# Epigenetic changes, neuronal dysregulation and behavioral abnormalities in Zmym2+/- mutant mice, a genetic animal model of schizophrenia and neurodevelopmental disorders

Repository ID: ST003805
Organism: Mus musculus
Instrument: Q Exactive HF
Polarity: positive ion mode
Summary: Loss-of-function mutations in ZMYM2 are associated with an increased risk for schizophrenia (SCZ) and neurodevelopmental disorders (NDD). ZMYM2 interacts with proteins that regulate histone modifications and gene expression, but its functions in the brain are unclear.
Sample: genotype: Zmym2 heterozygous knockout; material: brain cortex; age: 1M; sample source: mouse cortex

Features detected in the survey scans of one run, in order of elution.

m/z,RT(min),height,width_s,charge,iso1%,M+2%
397.861,7.75,5.3e5,4,-,-,-
329.915,7.75,5.2e5,3,-,-,-
413.877,7.75,2.5e5,3,-,-,-
669.902,7.75,2.5e5,2,-,-,-
207.889,7.75,2.4e5,1,-,-,-
568.854,7.75,7.1e5,3,1,14,43
359.905,7.75,6.4e5,4,1,7,20
88.047,7.75,5.5e5,1,-,-,-
148.064,7.75,4.9e5,2,-,-,-
646.288,7.75,4.6e5,5,-,-,-
652.816,7.75,3.8e5,3,-,-,-
597.774,7.76,1.1e6,4,-,-,-
197.976,7.76,2.5e5,4,-,-,-
429.851,7.76,2.3e6,4,1,8,37
513.812,7.76,1.7e6,4,1,9,41
252.045,7.77,8.5e5,7,-,-,-
681.734,7.77,4.6e5,3,1,16,74
104.107,7.78,3.4e6,2,-,-,-
599.772,7.78,6.1e5,3,1,12,-
126.921,7.78,3.5e5,5,-,-,-
765.695,7.78,2.8e5,3,1,24,68
435.816,7.78,2.5e5,5,-,-,-
519.778,7.78,2.3e5,5,-,-,-
542.732,7.78,2.6e6,4,1,8,52
626.692,7.78,8.7e5,4,1,8,58
210.882,7.78,4.0e5,5,-,-,-
382.772,7.78,3.1e5,6,-,-,-
462.766,7.78,2.8e5,5,-,-,-
374.808,7.78,2.3e6,5,1,7,43
214.850,7.78,1.1e6,3,-,-,-
274.873,7.78,1.1e6,9,-,-,-
525.375,7.78,8.4e5,6,-,-,-
294.843,7.78,7.4e5,5,-,-,-
710.653,7.78,4.6e5,4,1,15,76
358.834,7.78,3.0e5,8,-,-,-
296.813,7.79,1.1e6,6,-,-,-
198.185,7.79,9.7e5,1,-,-,-
276.871,7.79,2.9e5,8,-,-,-
546.728,7.79,2.8e5,4,-,-,-
526.758,7.79,2.4e5,4,-,-,-
207.889,7.79,5.2e5,5,-,-,-
464.736,7.79,3.9e5,5,-,-,-
524.371,7.80,2.7e6,6,-,-,-
601.769,7.80,2.3e5,5,-,-,-
380.774,7.80,7.9e5,6,-,-,-
176.894,7.80,5.8e5,9,-,-,-
433.846,7.80,3.5e5,4,-,-,-
548.698,7.80,3.2e5,5,-,-,-
517.808,7.80,3.1e5,4,-,-,-
442.796,7.80,2.7e5,7,-,-,-
349.884,7.81,7.1e5,5,1,6,30
190.912,7.81,5.0e5,8,-,-,-
298.811,7.81,3.2e5,6,-,-,-
265.923,7.81,6.6e5,4,1,6,21
106.050,7.81,1.8e6,3,1,4,-
644.272,7.84,3.2e5,5,1,30,14
102.128,7.85,1.5e6,5,-,-,-
560.311,7.85,2.6e6,5,1,30,5
124.087,7.85,1.5e6,2,-,-,-
212.843,7.85,2.6e5,5,-,-,-
522.356,7.86,2.9e6,5,1,29,-
164.128,7.86,4.2e5,1,-,-,-
282.120,7.86,1.0e6,4,1,11,-
100.076,7.87,1.7e6,8,-,-,-
320.075,7.87,1.5e6,4,1,13,7
196.878,7.87,2.6e5,8,-,-,-
188.068,7.88,3.8e5,1,-,-,-
114.066,7.89,3.8e5,1,-,-,-
124.087,7.89,1.7e6,3,-,-,-
144.982,7.89,3.5e5,8,-,-,-
520.340,7.89,2.4e5,4,1,28,-
118.087,7.90,1.2e6,2,-,-,-
150.113,7.90,1.0e6,2,-,-,-
255.097,7.90,3.5e5,5,-,-,-
198.185,7.90,1.3e6,7,-,-,-
174.896,7.91,1.4e6,3,-,-,-
277.103,7.91,9.9e5,5,-,-,-
498.346,7.91,8.7e5,5,-,-,-
188.068,7.91,7.7e5,4,1,8,8
146.118,7.91,6.1e5,1,-,-,-
315.059,7.91,3.3e5,4,1,14,9
90.055,7.92,3.1e6,1,-,-,-
100.076,7.92,1.9e6,1,-,-,-
124.087,7.92,1.6e6,2,-,-,-
102.128,7.92,1.4e6,2,-,-,-
150.113,7.92,1.0e6,3,1,7,-
618.256,7.93,1.2e6,6,1,28,13
75.100,7.93,2.6e5,8,-,-,-
146.118,7.93,3.4e6,1,-,-,-
104.071,7.94,3.5e6,1,-,-,-
247.167,7.94,7.1e5,10,-,-,-
165.967,7.94,1.5e6,2,-,-,-
246.170,7.94,7.2e5,2,-,-,-
536.303,7.94,3.3e5,6,-,-,-
86.060,7.95,1.4e6,5,-,-,-
102.128,7.95,1.2e6,1,-,-,-
134.045,7.95,5.4e5,1,-,-,-
165.967,7.96,2.1e6,3,1,3,16
102.128,7.96,1.3e6,3,-,-,-
246.170,7.96,8.4e5,3,1,13,-
760.584,7.96,4.6e5,27,1,50,-
518.322,7.96,3.6e5,6,1,29,-
734.569,7.96,3.2e5,14,1,48,-
661.299,7.96,3.0e5,4,1,38,-
149.993,7.96,2.9e5,4,-,-,-
104.071,7.96,3.5e6,1,-,-,-
87.044,7.96,1.7e6,4,-,-,-
124.087,7.96,1.7e6,3,-,-,-
158.027,7.97,3.7e5,29,-,-,-
165.967,7.97,1.9e6,2,-,-,-
384.003,7.97,4.1e5,4,1,16,16
346.047,7.98,2.1e6,4,1,10,8
494.324,7.98,4.2e5,5,-,-,-
87.044,7.98,2.1e6,1,1,6,-
84.911,7.98,7.8e5,1,-,-,-
84.044,7.98,5.0e5,2,-,-,-
532.280,7.99,5.7e5,4,-,-,-
330.073,7.99,3.6e5,4,-,-,-
798.540,7.99,3.4e5,11,1,44,-
198.185,7.99,1.4e6,10,-,-,-
309.094,7.99,1.1e6,5,1,10,5
114.066,7.99,6.5e5,7,-,-,-
310.087,7.99,4.9e5,5,1,11,-
124.087,8.00,1.7e6,1,-,-,-
247.167,8.00,8.3e5,4,-,-,-
84.044,8.00,4.8e5,1,-,-,-
104.071,8.00,3.3e6,2,-,-,-
87.044,8.00,1.9e6,2,-,-,-
116.034,8.00,4.7e5,2,-,-,-
84.911,8.01,1.3e6,5,-,-,-
106.050,8.01,2.8e5,2,-,-,-
132.066,8.01,5.0e5,1,-,-,-
118.061,8.01,2.9e5,5,-,-,-
104.071,8.02,2.9e6,1,-,-,-
86.909,8.02,5.3e5,4,-,-,-
84.044,8.02,4.3e5,2,-,-,-
120.102,8.03,9.6e5,1,-,-,-
133.061,8.03,6.9e5,1,-,-,-
100.076,8.04,1.8e6,2,-,-,-
247.167,8.04,9.1e5,1,-,-,-
116.034,8.04,7.3e5,2,-,-,-
149.064,8.04,2.6e5,2,-,-,-
120.102,8.04,2.9e6,2,-,-,-
114.066,8.04,6.1e5,2,-,-,-
209.957,8.04,4.4e5,9,-,-,-
106.050,8.04,2.5e5,4,-,-,-
193.983,8.04,2.3e5,8,-,-,-
102.128,8.05,1.1e6,3,-,-,-
348.070,8.05,5.1e5,9,-,-,-
135.048,8.05,3.9e5,2,-,-,-
132.066,8.05,9.2e5,3,-,-,-
194.033,8.05,5.7e5,2,-,-,-
90.091,8.05,2.6e6,1,-,-,-
133.061,8.06,1.5e6,2,-,-,-
76.039,8.06,1.2e6,2,-,-,-
506.264,8.06,2.3e5,4,1,25,-
124.087,8.07,1.5e6,2,-,-,-
88.039,8.07,1.1e6,8,1,4,-
116.034,8.07,8.2e5,5,-,-,-
171.017,8.07,4.4e5,2,-,-,-
133.061,8.07,1.6e6,3,-,-,-
102.091,8.07,8.8e5,2,-,-,-
208.973,8.07,5.7e5,3,-,-,-
104.071,8.08,2.8e6,2,-,-,-
138.055,8.08,3.1e5,2,-,-,-
194.033,8.08,1.0e6,3,1,7,-
102.091,8.09,1.0e6,3,-,-,-
171.017,8.09,5.0e5,3,-,-,-
384.394,8.09,2.5e5,5,-,-,-
185.032,8.09,2.3e5,1,-,-,-
104.071,8.09,2.5e6,2,-,-,-
100.076,8.09,1.8e6,3,-,-,-
247.166,8.09,1.1e6,3,-,-,-
122.925,8.09,4.2e5,5,-,-,-
138.055,8.10,4.1e5,3,1,8,-
198.185,8.10,1.4e6,3,-,-,-
194.033,8.10,9.3e5,4,-,-,-
152.022,8.10,5.6e5,10,-,-,-
130.050,8.11,1.1e6,3,-,-,-
124.087,8.12,1.7e6,2,-,-,-
147.077,8.12,2.4e6,1,-,-,-
196.170,8.12,8.3e5,17,-,-,-
100.076,8.13,1.8e6,3,-,-,-
84.044,8.13,9.8e5,2,-,-,-
90.055,8.13,9.7e5,3,-,-,-
114.066,8.13,7.1e5,6,-,-,-
169.058,8.14,8.2e5,1,-,-,-
207.014,8.14,4.6e5,1,-,-,-
146.118,8.14,4.1e5,12,-,-,-
102.091,8.14,3.5e5,2,-,-,-
125.071,8.14,3.0e5,33,-,-,-
124.087,8.14,1.7e6,6,-,-,-
76.076,8.14,6.9e5,4,-,-,-
186.036,8.15,2.7e6,2,-,-,-
84.044,8.15,3.3e6,1,-,-,-
90.055,8.15,1.2e6,1,-,-,-
168.006,8.15,1.2e6,1,-,-,-
114.067,8.15,8.0e5,2,1,5,-
110.027,8.15,8.0e5,4,-,-,-
185.027,8.15,4.9e5,2,-,-,-
86.060,8.16,9.5e5,6,-,-,-
185.025,8.16,3.2e5,1,-,-,-
185.028,8.17,5.8e5,1,-,-,-
100.076,8.17,2.1e6,1,-,-,-
90.055,8.17,1.2e6,4,-,-,-
101.071,8.18,2.1e6,1,-,-,-
222.988,8.18,3.5e6,3,1,6,-
148.073,8.19,1.4e6,4,-,-,-
86.060,8.19,1.0e6,2,-,-,-
186.030,8.19,9.6e5,6,-,-,-
188.034,8.19,5.0e5,6,1,18,-
171.077,8.19,3.2e5,4,-,-,-
230.980,8.19,2.4e5,7,-,-,-
101.071,8.19,2.3e6,1,-,-,-
207.014,8.19,1.3e6,3,-,-,-
152.032,8.19,6.9e5,4,-,-,-
168.006,8.19,2.0e6,3,1,7,-
151.048,8.19,8.3e5,4,-,-,-
156.077,8.20,9.2e5,4,1,10,-
184.074,8.20,2.5e5,5,-,-,-
148.060,8.20,3.5e6,10,-,-,-
87.044,8.20,1.0e6,8,-,-,-
114.066,8.20,9.1e5,4,-,-,-
224.986,8.21,5.0e5,8,-,-,-
170.092,8.21,3.1e5,7,-,-,-
191.040,8.21,2.6e5,7,-,-,-
86.060,8.21,9.3e5,2,-,-,-
232.154,8.21,4.4e5,5,1,17,-
161.092,8.22,5.2e5,4,-,-,-
196.170,8.23,9.0e5,5,-,-,-
134.045,8.24,3.4e6,2,-,-,-
100.076,8.24,2.0e6,3,-,-,-
198.186,8.24,1.5e6,2,-,-,-
199.048,8.25,4.6e5,4,-,-,-
70.065,8.25,4.2e5,1,-,-,-
231.124,8.25,2.8e5,34,-,-,-
148.080,8.26,2.4e6,2,-,-,-
86.060,8.26,7.7e5,11,-,-,-
134.045,8.27,3.0e6,3,-,-,-
229.059,8.27,5.0e5,2,-,-,-
185.029,8.27,3.2e5,2,-,-,-
124.087,8.29,2.2e6,4,-,-,-
196.170,8.29,9.2e5,4,-,-,-
76.076,8.29,1.6e6,3,1,4,-
70.065,8.29,1.4e6,4,1,7,-
229.059,8.30,6.9e5,3,1,10,8
124.087,8.30,3.5e6,1,-,-,-
114.067,8.31,1.3e6,1,1,5,6
101.071,8.31,5.4e5,9,-,-,-
191.103,8.31,3.0e5,4,-,-,-
208.048,8.31,2.9e5,9,-,-,-
118.086,8.31,7.2e5,22,-,-,-
107.053,8.31,2.6e5,4,1,7,-
198.185,8.32,1.7e6,8,-,-,-
196.170,8.32,9.6e5,2,-,-,-
144.982,8.32,3.6e5,24,-,-,-
104.071,8.33,1.9e6,1,-,-,-
255.085,8.33,3.6e5,3,1,9,-
242.150,8.33,2.6e5,4,1,11,-
203.139,8.34,6.7e5,4,-,-,-
125.091,8.34,5.0e5,2,-,-,-
104.071,8.34,1.6e6,5,-,-,-
132.102,8.34,8.3e5,3,1,7,-
84.044,8.34,6.2e5,7,-,-,-
76.076,8.35,8.8e5,4,-,-,-
130.050,8.36,2.6e6,5,-,-,-
74.096,8.36,3.1e6,5,-,-,-
213.064,8.36,2.3e5,4,-,-,-
134.045,8.37,2.2e6,2,-,-,-
196.170,8.37,8.5e5,3,-,-,-
102.128,8.37,6.9e5,3,-,-,-
87.044,8.37,4.1e5,4,-,-,-
187.108,8.37,3.8e5,4,-,-,-
125.091,8.38,1.0e6,1,-,-,-
268.051,8.39,3.2e6,3,1,9,5
100.076,8.39,2.0e6,9,-,-,-
230.096,8.39,6.1e5,4,-,-,-
247.154,8.39,3.2e5,6,-,-,-
247.159,8.40,1.3e6,5,-,-,-
165.114,8.40,4.4e5,10,-,-,-
247.156,8.40,5.6e5,5,-,-,-
247.161,8.40,1.6e6,4,-,-,-
134.045,8.41,1.7e6,5,-,-,-
247.174,8.41,1.4e6,7,1,9,-
247.096,8.41,2.7e5,7,-,-,-
215.093,8.41,9.1e5,100,-,-,-
125.987,8.42,2.9e5,16,-,-,-
90.055,8.43,2.3e6,1,-,-,-
125.084,8.43,2.4e5,7,-,-,-
206.140,8.44,8.6e5,7,-,-,-
137.071,8.44,2.5e6,3,1,7,-
148.060,8.44,1.8e6,1,-,-,-
207.989,8.44,2.6e5,3,-,-,-
678.335,8.44,2.3e5,3,-,-,-
285.128,8.45,2.8e6,4,1,11,-
158.027,8.45,4.5e5,20,-,-,-
416.197,8.45,1.1e6,4,1,16,-
694.309,8.45,3.4e5,3,-,-,-
118.065,8.45,2.5e5,43,-,-,-
432.171,8.46,1.8e6,3,1,16,-
136.048,8.46,1.6e6,8,-,-,-
301.102,8.46,1.3e6,3,1,13,-
152.022,8.46,1.3e6,4,-,-,-
563.241,8.46,4.4e5,3,-,-,-
547.268,8.46,4.1e5,2,-,-,-
132.510,8.47,2.3e5,2,-,-,-
72.056,8.47,5.1e5,2,-,-,-
525.286,8.47,3.0e6,5,-,-,-
264.143,8.47,1.2e6,5,-,-,-
87.079,8.47,6.2e5,4,-,-,-
131.648,8.48,4.1e5,6,-,-,-
132.508,8.48,3.5e5,6,-,-,-
131.646,8.48,2.8e5,3,-,-,-
104.410,8.49,3.1e5,6,-,-,-
526.289,8.49,6.0e5,4,-,-,-
72.056,8.49,3.2e5,4,-,-,-
394.215,8.50,4.4e5,4,-,-,-
103.806,8.50,3.0e5,6,-,-,-
234.002,8.50,2.9e5,7,-,-,-
104.409,8.50,5.2e5,5,-,-,-
114.066,8.51,3.5e6,9,-,-,-
286.131,8.51,2.7e5,5,-,-,-
176.103,8.51,5.7e5,4,-,-,-
103.807,8.51,5.3e5,6,-,-,-
207.207,8.52,2.4e6,3,1,16,-
159.076,8.52,2.7e5,2,-,-,-
206.140,8.53,3.0e5,4,-,-,-
270.202,8.53,3.0e5,4,-,-,-
100.112,8.53,2.6e5,4,-,-,-
301.816,8.53,2.4e5,2,-,-,-
218.139,8.55,1.0e6,5,-,-,-
694.310,8.56,2.5e5,2,-,-,-
88.039,8.56,2.3e5,2,-,-,-
276.144,8.56,2.6e5,3,-,-,-
247.174,8.57,4.1e5,6,-,-,-
198.185,8.57,1.5e6,12,-,-,-
215.093,8.57,7.6e5,2,-,-,-
175.108,8.58,6.3e5,4,-,-,-
146.081,8.58,2.4e5,4,-,-,-
74.096,8.59,2.3e6,3,-,-,-
133.074,8.61,2.0e6,1,-,-,-
132.105,8.61,3.5e5,1,-,-,-
74.096,8.61,2.6e6,1,1,6,-
186.981,8.61,6.6e5,4,-,-,-
254.019,8.61,2.6e5,4,-,-,-
198.053,8.62,4.2e5,4,-,-,-
198.185,8.62,1.6e6,3,-,-,-
196.170,8.62,9.5e5,10,-,-,-
100.076,8.63,2.0e6,2,-,-,-
90.055,8.63,1.3e6,6,-,-,-
276.119,8.63,6.3e5,4,-,-,-
116.071,8.63,5.8e5,6,-,-,-
74.096,8.64,2.6e6,2,-,-,-
84.044,8.64,4.1e5,23,-,-,-
101.071,8.64,3.6e5,6,-,-,-
124.087,8.65,3.1e6,2,-,-,-
147.076,8.65,1.8e6,5,-,-,-
184.986,8.65,1.9e6,1,-,-,-
198.185,8.65,1.7e6,6,-,-,-
125.071,8.66,2.8e5,28,-,-,-
173.092,8.66,2.7e5,4,-,-,-
118.086,8.67,9.3e5,7,-,-,-
102.128,8.67,4.9e5,1,-,-,-
74.096,8.67,2.7e6,5,-,-,-
134.045,8.68,1.0e6,6,-,-,-
140.996,8.68,4.3e5,18,-,-,-
124.087,8.68,2.8e6,3,-,-,-
184.986,8.68,2.3e6,2,-,-,-
100.076,8.68,2.1e6,4,-,-,-
114.066,8.68,1.7e6,2,-,-,-
148.060,8.68,1.4e6,4,-,-,-
154.059,8.68,8.5e5,3,-,-,-
144.982,8.68,4.0e5,10,-,-,-
123.056,8.68,2.9e5,13,-,-,-
144.957,8.69,9.4e5,3,-,-,-
118.087,8.69,8.9e5,4,-,-,-
101.071,8.70,3.5e5,31,-,-,-
184.986,8.71,2.4e6,7,-,-,-
130.050,8.71,8.1e5,3,-,-,-
151.035,8.71,5.7e5,1,-,-,-
125.987,8.71,4.0e5,12,-,-,-
143.959,8.72,6.1e5,15,-,-,-
114.066,8.72,1.4e6,8,-,-,-
243.170,8.72,3.4e5,4,-,-,-
186.981,8.73,9.6e5,14,-,-,-
196.170,8.73,9.0e5,2,-,-,-
151.035,8.73,2.5e6,1,-,-,-
152.022,8.73,3.5e5,3,-,-,-
139.988,8.74,4.2e5,15,-,-,-
74.097,8.74,2.3e6,1,-,-,-
163.123,8.74,3.5e5,5,-,-,-
185.984,8.75,2.7e6,6,1,6,2
153.033,8.75,8.0e5,1,-,-,-
100.076,8.75,2.0e6,2,-,-,-
128.020,8.75,8.2e5,1,-,-,-
112.006,8.75,3.5e5,1,-,-,-
110.009,8.75,3.2e6,1,-,-,-
198.185,8.75,1.5e6,3,-,-,-
148.061,8.75,1.2e6,5,-,-,-
144.957,8.75,1.1e6,4,-,-,-
